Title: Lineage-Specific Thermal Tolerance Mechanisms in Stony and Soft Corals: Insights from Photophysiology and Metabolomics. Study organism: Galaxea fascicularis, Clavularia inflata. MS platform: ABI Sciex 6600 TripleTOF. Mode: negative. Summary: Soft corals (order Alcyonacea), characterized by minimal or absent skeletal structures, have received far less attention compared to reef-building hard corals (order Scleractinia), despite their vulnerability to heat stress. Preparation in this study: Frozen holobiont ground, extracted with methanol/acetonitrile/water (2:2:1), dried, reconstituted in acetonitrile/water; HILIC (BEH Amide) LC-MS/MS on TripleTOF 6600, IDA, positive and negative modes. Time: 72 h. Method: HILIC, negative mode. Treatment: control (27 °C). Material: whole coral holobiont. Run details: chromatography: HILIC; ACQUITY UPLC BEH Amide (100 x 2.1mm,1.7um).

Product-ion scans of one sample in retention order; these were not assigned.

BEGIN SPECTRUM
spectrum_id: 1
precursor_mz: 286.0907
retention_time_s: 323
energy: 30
#Peak m/z	Relative
75.0069	415
194.0798	1000
200.1828	226
244.1716	748
END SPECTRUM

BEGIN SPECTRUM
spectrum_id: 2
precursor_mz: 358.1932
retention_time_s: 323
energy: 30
#Peak m/z	Relative
59.0148	690
60.9957	83
89.0217	299
116.0681	911
116.9512	229
119.0296	115
126.0519	356
130.0823	121
185.1608	288
185.1721	431
197.1389	148
296.2021	182
340.1781	390
358.1890	1000
END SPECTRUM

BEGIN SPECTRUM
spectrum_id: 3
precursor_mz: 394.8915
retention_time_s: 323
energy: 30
#Peak m/z	Relative
59.0143	1000
94.9776	43
100.9737	245
132.9355	128
156.9898	486
198.8952	562
198.9497	359
200.8903	94
252.8400	546
270.8441	182
270.8585	55
270.8683	109
296.8716	458
338.8123	122
END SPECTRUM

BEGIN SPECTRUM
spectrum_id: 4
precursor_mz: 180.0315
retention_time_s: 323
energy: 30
#Peak m/z	Relative
59.0135	1000
END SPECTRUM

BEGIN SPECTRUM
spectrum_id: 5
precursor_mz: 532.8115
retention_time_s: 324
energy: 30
#Peak m/z	Relative
59.0141	36
236.8601	510
334.8357	997
336.8052	1000
336.8135	609
336.8417	174
378.7740	92
408.7527	575
END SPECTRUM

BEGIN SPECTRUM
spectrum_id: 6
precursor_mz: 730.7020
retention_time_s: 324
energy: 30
#Peak m/z	Relative
116.9641	216
374.7704	116
432.7985	83
434.8093	249
472.7550	650
472.7672	173
490.7776	88
508.7266	360
544.7076	372
570.7205	1000
END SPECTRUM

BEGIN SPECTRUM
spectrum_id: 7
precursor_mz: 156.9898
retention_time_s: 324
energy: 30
#Peak m/z	Relative
59.0149	1000
END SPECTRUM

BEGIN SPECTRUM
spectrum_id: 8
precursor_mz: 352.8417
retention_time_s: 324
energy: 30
#Peak m/z	Relative
59.0135	1000
156.9901	124
198.8961	66
END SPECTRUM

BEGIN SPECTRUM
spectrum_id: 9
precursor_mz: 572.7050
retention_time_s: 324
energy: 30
#Peak m/z	Relative
236.8605	106
374.7700	1000
376.7856	468
430.7369	572
474.7327	488
END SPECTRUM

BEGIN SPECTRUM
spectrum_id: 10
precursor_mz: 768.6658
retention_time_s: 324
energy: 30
#Peak m/z	Relative
60.9968	57
156.9921	363
430.7369	150
528.7079	1000
546.6974	678
626.7008	272
644.6376	552
END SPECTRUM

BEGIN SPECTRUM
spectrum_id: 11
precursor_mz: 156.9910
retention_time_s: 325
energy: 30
#Peak m/z	Relative
59.0150	1000
END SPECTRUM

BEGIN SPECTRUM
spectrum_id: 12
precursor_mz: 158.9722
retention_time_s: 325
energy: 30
#Peak m/z	Relative
59.0138	1000
60.9938	183
END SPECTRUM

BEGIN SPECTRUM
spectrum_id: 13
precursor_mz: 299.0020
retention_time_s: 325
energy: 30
#Peak m/z	Relative
59.0153	644
59.9849	51
60.9887	31
60.9972	41
98.9477	1000
100.9703	126
157.0326	282
198.8942	65
198.9064	56
201.0195	225
201.0298	207
236.8623	972
236.8852	82
END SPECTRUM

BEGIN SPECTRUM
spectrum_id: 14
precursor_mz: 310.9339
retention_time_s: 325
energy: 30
#Peak m/z	Relative
59.0131	1000
END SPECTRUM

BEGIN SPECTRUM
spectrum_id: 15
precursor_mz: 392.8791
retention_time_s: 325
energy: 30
#Peak m/z	Relative
59.0145	1000
59.9882	63
60.9956	38
156.9822	61
156.9924	122
198.9049	46
232.9264	49
236.8568	75
238.8631	225
268.8666	186
336.8080	223
END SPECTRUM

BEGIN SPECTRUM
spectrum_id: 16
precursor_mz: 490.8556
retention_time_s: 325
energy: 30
#Peak m/z	Relative
59.0137	433
156.9858	147
156.9930	1000
238.8609	73
294.9025	323
336.8392	172
END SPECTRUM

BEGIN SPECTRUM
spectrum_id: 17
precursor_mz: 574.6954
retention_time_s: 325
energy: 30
#Peak m/z	Relative
182.9170	48
280.9016	806
374.7689	1000
376.7550	69
376.7809	415
378.8115	69
432.7451	74
474.7120	388
474.7365	155
476.7413	389
512.6744	524
512.7026	928
530.7113	164
END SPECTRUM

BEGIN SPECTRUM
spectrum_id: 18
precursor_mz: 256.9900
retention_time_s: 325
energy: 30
#Peak m/z	Relative
59.0149	1000
60.9951	91
114.9787	109
END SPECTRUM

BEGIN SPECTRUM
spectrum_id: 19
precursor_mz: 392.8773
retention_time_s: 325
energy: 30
#Peak m/z	Relative
59.0134	1000
156.9897	384
236.8482	44
236.8681	58
238.8605	161
268.8737	47
336.8074	78
END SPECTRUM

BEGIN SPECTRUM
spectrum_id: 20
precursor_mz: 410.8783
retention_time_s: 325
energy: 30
#Peak m/z	Relative
59.0134	582
117.0011	328
214.9230	1000
END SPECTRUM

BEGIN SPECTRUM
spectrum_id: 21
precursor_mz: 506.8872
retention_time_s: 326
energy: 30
#Peak m/z	Relative
156.9945	1000
END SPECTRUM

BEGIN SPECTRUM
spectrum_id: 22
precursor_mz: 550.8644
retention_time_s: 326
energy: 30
#Peak m/z	Relative
59.0136	55
156.9881	1000
158.9602	90
159.0168	90
212.9565	31
256.9357	57
310.9348	133
354.9098	54
END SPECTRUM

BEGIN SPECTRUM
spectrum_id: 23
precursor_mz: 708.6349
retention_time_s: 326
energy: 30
#Peak m/z	Relative
512.6826	1000
548.6850	129
584.6155	267
END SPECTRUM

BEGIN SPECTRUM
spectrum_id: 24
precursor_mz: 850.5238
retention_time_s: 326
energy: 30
#Peak m/z	Relative
684.7328	266
788.4956	95
788.5247	1000
788.5724	190
806.5327	482
END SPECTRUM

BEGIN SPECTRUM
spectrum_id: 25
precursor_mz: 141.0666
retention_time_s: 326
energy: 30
#Peak m/z	Relative
59.0141	1000
END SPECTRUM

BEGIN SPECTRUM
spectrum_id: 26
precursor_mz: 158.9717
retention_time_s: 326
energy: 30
#Peak m/z	Relative
59.0140	1000
60.9932	152
END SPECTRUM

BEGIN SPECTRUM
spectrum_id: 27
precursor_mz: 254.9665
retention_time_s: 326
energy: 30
#Peak m/z	Relative
59.0140	1000
END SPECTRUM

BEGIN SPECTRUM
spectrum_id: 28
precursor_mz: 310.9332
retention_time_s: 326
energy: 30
#Peak m/z	Relative
59.0136	1000
END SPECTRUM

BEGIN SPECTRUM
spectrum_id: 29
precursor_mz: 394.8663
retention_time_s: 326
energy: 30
#Peak m/z	Relative
59.0139	1000
100.9723	98
114.9784	34
156.9886	231
198.8951	157
198.9558	64
252.8380	111
252.8889	33
270.8463	86
270.8593	34
296.8719	66
END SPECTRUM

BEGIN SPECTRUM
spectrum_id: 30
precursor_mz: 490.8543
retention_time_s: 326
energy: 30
#Peak m/z	Relative
59.0130	520
156.9901	1000
236.8679	171
294.8339	32
294.8869	95
294.9012	143
336.8071	170
END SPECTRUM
